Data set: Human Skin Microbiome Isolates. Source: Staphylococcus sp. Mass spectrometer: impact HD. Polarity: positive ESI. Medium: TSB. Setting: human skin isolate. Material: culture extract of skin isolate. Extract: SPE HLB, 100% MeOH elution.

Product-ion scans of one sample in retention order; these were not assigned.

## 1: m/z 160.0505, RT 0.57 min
# Mass,intensity
82.9437,37
83.9786,64
92.9860,109
98.9420,29
103.0215,24
105.0379,24
111.9971,20
112.9585,33
115.0234,187
117.0263,133
118.0332,20
129.0279,20
130.0359,999
130.9719,43
131.0407,73
132.0516,207
133.0551,21
142.0374,33
143.0459,267
148.9860,35
158.0343,45
160.0504,277

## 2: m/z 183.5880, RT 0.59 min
# Mass,intensity
69.0308,33
70.0266,43
81.0085,28
83.0244,110
86.0608,102
93.0103,107
95.0253,21
110.0393,999
111.0406,29
116.0390,55
156.0491,41
162.0806,22

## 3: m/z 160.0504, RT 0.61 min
# Mass,intensity
74.9720,22
82.9433,71
83.9789,69
92.9857,219
103.0218,46
105.0372,29
111.9962,50
112.9605,21
115.0229,194
116.0246,27
117.0266,186
121.0033,30
130.0358,999
130.9725,31
131.0417,128
132.0524,249
142.0381,46
143.0455,285
144.0499,40
148.9860,34
158.0346,37
160.0500,353

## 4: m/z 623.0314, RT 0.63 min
# Mass,intensity
269.9207,59
287.9328,40
289.9296,80
290.9125,42
331.9426,114
333.9374,41
351.9503,91
353.9464,52
373.9564,40
393.9627,216
395.9580,43
413.9706,137
415.9651,152
455.9819,185
457.9772,63
475.9887,229
477.9845,414
540.0035,999
541.0059,87
558.0151,346
623.0314,874

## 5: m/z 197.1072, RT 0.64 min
# Mass,intensity
70.0265,258
72.0405,94
72.8986,47
98.0262,340
98.9410,98
100.0421,114
110.0395,76
111.9954,67
120.0514,93
124.0825,473
124.9901,94
132.9296,131
137.0434,61
141.1115,150
142.9281,65
150.9424,86
152.0811,53
153.0392,127
154.0475,999
169.1097,300
195.0897,80
197.1061,404

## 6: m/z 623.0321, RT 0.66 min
# Mass,intensity
269.9206,47
289.9292,85
291.9260,45
331.9427,128
333.9371,41
351.9508,98
353.9470,43
373.9549,52
393.9625,206
413.9705,170
415.9638,148
455.9822,207
457.9770,75
475.9879,208
477.9848,376
540.0034,999
541.0060,99
558.0145,337
623.0306,922

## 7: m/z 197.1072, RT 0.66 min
# Mass,intensity
70.0257,392
72.0421,140
98.0268,166
98.9420,125
100.0408,85
105.0355,48
111.9945,61
120.0515,120
124.0829,331
124.9891,90
132.9304,76
136.9904,60
137.0430,55
141.1116,209
142.9252,54
150.9423,61
153.0403,154
154.0473,999
155.0502,59
169.1087,242
180.0763,60
197.1073,263

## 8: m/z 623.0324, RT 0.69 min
# Mass,intensity
125.9619,44
287.9342,41
289.9290,73
290.9141,42
311.9359,42
329.9463,40
331.9428,125
351.9510,94
353.9461,48
373.9544,41
393.9630,228
413.9695,139
415.9638,132
455.9818,195
457.9783,60
475.9888,246
477.9844,357
540.0032,999
541.0054,88
558.0151,335
623.0317,866

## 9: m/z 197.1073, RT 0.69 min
# Mass,intensity
70.0262,407
72.0427,57
92.9855,60
98.0257,142
98.9410,107
100.0441,80
103.0200,45
120.0498,128
121.0533,45
124.0821,491
124.9890,187
132.9306,84
134.9698,45
136.9891,44
141.1106,156
142.9276,54
150.9434,107
153.0393,269
154.0472,999
169.1083,352
170.1097,55
197.1067,396

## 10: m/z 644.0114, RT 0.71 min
# Mass,intensity
101.0756,54
147.0838,69
211.0881,58
226.1362,67
238.0975,62
244.1507,566
245.1527,75
250.1010,71
284.0830,61
302.0876,145
309.1413,62
315.1956,71
330.1006,432
331.1060,172
332.0982,53
580.3049,383
581.3052,135
583.3185,74
642.3242,87
644.0121,999

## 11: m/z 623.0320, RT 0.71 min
# Mass,intensity
125.9621,39
269.9223,37
287.9334,43
289.9305,66
290.9124,45
291.9247,42
331.9430,112
351.9503,76
353.9458,38
393.9626,241
395.9586,38
413.9699,144
415.9656,127
455.9825,196
457.9770,61
475.9891,209
477.9850,371
540.0035,999
541.0067,80
558.0148,332
623.0312,889

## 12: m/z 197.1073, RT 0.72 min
# Mass,intensity
70.0261,528
72.0431,134
98.0261,330
98.9417,94
100.0417,126
103.0206,66
120.0496,142
124.0827,500
124.9900,114
126.0508,63
127.0575,57
132.9297,87
137.0423,54
141.1103,142
150.9420,125
153.0391,96
154.0475,999
155.0477,85
169.1088,257
170.1135,47
180.0780,56
197.1072,292
